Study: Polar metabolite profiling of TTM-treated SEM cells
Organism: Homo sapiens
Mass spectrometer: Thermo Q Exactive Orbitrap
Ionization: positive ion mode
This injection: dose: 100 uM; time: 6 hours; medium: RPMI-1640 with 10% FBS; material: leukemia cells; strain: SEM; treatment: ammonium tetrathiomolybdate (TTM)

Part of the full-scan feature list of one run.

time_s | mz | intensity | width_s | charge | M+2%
388 | 514.090 | 2.1e5 | 17 | - | -
388 | 440.944 | 1.7e5 | 23 | - | -
388 | 184.109 | 1.5e5 | 49 | - | -
388 | 297.193 | 1.3e5 | 18 | - | -
389 | 178.123 | 3.2e5 | 32 | - | -
389 | 311.038 | 1.5e5 | 16 | - | -
389 | 102.066 | 1.3e5 | 12 | - | -
389 | 290.135 | 1.3e5 | 12 | - | -
390 | 321.130 | 1.4e5 | 17 | - | -
392 | 436.144 | 9.8e5 | 14 | 1 | -
392 | 242.114 | 1.9e5 | 22 | - | -
392 | 458.127 | 1.4e5 | 6 | - | -
392 | 297.060 | 1.4e5 | 13 | - | -
392 | 351.141 | 1.4e5 | 22 | - | -
393 | 286.104 | 4.9e5 | 23 | - | -
393 | 263.158 | 3.9e5 | 16 | - | -
393 | 275.077 | 2.9e5 | 17 | - | -
393 | 243.061 | 2.7e5 | 17 | - | -
393 | 357.130 | 1.9e5 | 54 | - | -
393 | 281.077 | 1.9e5 | 24 | - | -
393 | 170.093 | 1.8e5 | 20 | - | -
393 | 229.119 | 1.5e5 | 29 | - | -
393 | 653.106 | 1.4e5 | 7 | - | -
394 | 262.129 | 6.9e5 | 16 | - | -
394 | 271.093 | 6.2e5 | 20 | - | -
394 | 355.115 | 4.8e5 | 16 | - | -
394 | 315.072 | 3.2e5 | 17 | - | -
394 | 148.097 | 2.9e5 | 21 | - | -
394 | 172.025 | 2.9e5 | 16 | - | -
394 | 337.054 | 2.3e5 | 16 | - | -
394 | 273.072 | 1.9e5 | 16 | - | -
394 | 211.108 | 1.5e5 | 16 | - | -
394 | 434.131 | 1.3e5 | 12 | - | -
394 | 268.093 | 1.3e5 | 8 | - | -
394 | 337.104 | 1.2e5 | 8 | - | -
395 | 228.087 | 9.4e5 | 68 | - | -
395 | 284.125 | 8.3e5 | 13 | - | -
395 | 258.098 | 7.2e5 | 24 | - | -
395 | 257.077 | 4.3e5 | 12 | - | -
395 | 283.093 | 3.6e5 | 17 | - | -
